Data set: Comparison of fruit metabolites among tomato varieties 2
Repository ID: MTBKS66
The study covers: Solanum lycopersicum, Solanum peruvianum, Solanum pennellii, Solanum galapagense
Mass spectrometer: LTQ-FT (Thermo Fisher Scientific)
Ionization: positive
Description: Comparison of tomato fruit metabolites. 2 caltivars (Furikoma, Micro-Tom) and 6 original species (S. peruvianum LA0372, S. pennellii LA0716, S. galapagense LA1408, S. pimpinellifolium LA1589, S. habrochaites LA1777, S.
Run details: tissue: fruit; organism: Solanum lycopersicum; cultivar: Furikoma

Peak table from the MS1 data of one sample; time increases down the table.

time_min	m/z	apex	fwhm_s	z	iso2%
11.84	132.102	5.3e4	14	-	-
11.84	174.131	3.9e4	9	-	-
11.84	307.186	2.6e4	12	-	-
11.84	338.253	2.3e4	17	-	-
11.86	380.300	5.5e4	16	-	-
11.86	609.257	1.5e4	9	1	-
11.86	378.025	9.4e3	19	-	-
11.86	375.990	6.3e3	7	-	-
11.89	425.211	2.3e4	9	-	-
11.95	182.081	3.0e4	12	-	-
11.95	540.945	1.6e4	23	-	-
11.95	612.207	1.1e4	22	-	-
12.03	369.129	4.7e4	7	-	-
12.03	223.105	6.1e3	7	-	-
12.09	469.353	2.3e4	13	-	-
12.09	294.264	1.6e4	12	-	-
12.09	266.232	1.2e4	14	-	-
12.12	324.207	1.0e4	12	-	-
12.17	376.029	1.6e4	20	-	-
12.17	309.997	1.4e4	57	-	-
12.17	195.088	1.3e4	38	-	-
12.20	132.102	5.9e4	12	-	-
12.20	561.213	3.7e4	7	-	-
12.20	307.186	2.9e4	7	-	-
12.20	1495.764	2.7e4	13	-	-
12.26	380.300	5.0e4	12	-	-
12.26	338.253	2.4e4	17	-	-
12.32	810.373	1.4e4	142	-	-
12.35	540.611	2.6e4	14	-	-
12.44	294.264	1.6e4	12	-	-
12.44	143.118	1.0e4	77	-	-
12.44	810.447	7.0e3	22	-	-
12.44	818.396	5.8e3	20	-	-
12.47	285.096	3.5e4	9	-	-
12.47	173.129	2.9e4	5	-	-
12.47	171.076	9.0e3	14	-	-
12.49	249.207	2.4e4	10	-	-
12.49	207.159	1.1e4	22	-	-
12.49	540.938	6.8e3	57	-	-
12.52	382.029	1.2e4	29	-	-
12.52	612.207	8.7e3	31	-	-
12.55	142.097	1.6e4	18	-	-
12.55	551.351	8.6e3	15	2	-
12.58	294.264	1.7e4	22	-	-
12.58	224.186	9.1e3	13	-	-
12.58	810.934	8.0e3	20	-	-
12.58	811.374	3.6e3	17	-	-
12.61	377.041	5.2e4	9	-	-
12.61	590.230	4.8e4	7	-	-
12.61	198.185	1.5e4	40	-	-
12.61	423.109	1.2e4	11	-	-
12.64	142.097	1.8e4	6	-	-
12.64	173.128	1.5e4	19	-	-
12.68	267.107	9.8e3	11	-	-
12.71	540.612	4.0e4	98	-	-
12.71	469.353	2.4e4	38	-	-
12.71	287.222	4.7e3	22	-	-
12.74	277.092	4.8e4	10	-	-
12.74	249.206	3.3e4	20	-	-
12.74	378.038	2.2e4	33	-	-
12.74	302.069	1.7e4	9	-	-
12.74	207.159	1.3e4	57	-	-
12.74	261.144	9.3e3	8	-	-
12.74	539.621	8.8e3	20	-	-
12.74	279.159	4.3e3	31	-	-
12.77	266.233	2.4e4	44	-	-
12.80	195.088	1.2e4	17	-	-
12.80	1139.649	1.1e4	24	-	-
12.80	607.265	5.7e3	31	-	-
12.80	612.287	3.3e3	20	-	-
12.89	538.119	3.4e4	7	-	-
12.89	297.118	2.0e4	7	-	-
12.89	1119.725	1.4e4	31	-	-
12.89	1495.779	7.6e3	28	-	-
12.89	314.144	7.2e3	13	-	-
12.89	753.064	5.2e3	9	-	-
12.92	322.150	1.4e4	7	-	-
12.92	609.310	5.8e3	16	-	-
12.92	1102.659	5.1e3	16	-	-
12.95	294.118	3.3e4	7	-	-
12.95	376.042	2.5e4	36	-	-
12.95	315.048	1.6e4	7	-	-
12.95	885.365	1.3e4	9	-	-
12.95	239.212	8.2e3	78	-	-
12.95	551.854	6.4e3	9	-	-
12.95	380.042	5.4e3	29	-	-
12.98	142.097	2.1e4	22	-	-
12.98	268.061	1.1e4	63	-	-
12.98	811.384	5.1e3	30	-	-
13.01	198.185	1.3e4	7	-	-
13.01	324.207	1.2e4	108	-	-
13.01	199.029	6.1e3	33	-	-
13.04	249.206	3.0e4	7	-	-
13.04	610.273	2.5e4	103	-	-
13.04	810.432	1.6e4	73	2	-
13.04	311.995	3.5e3	15	-	-
13.07	540.946	3.7e4	99	-	-
13.07	302.069	1.0e4	9	-	-
13.07	551.351	9.9e3	21	-	-
13.07	236.181	3.7e3	15	-	-
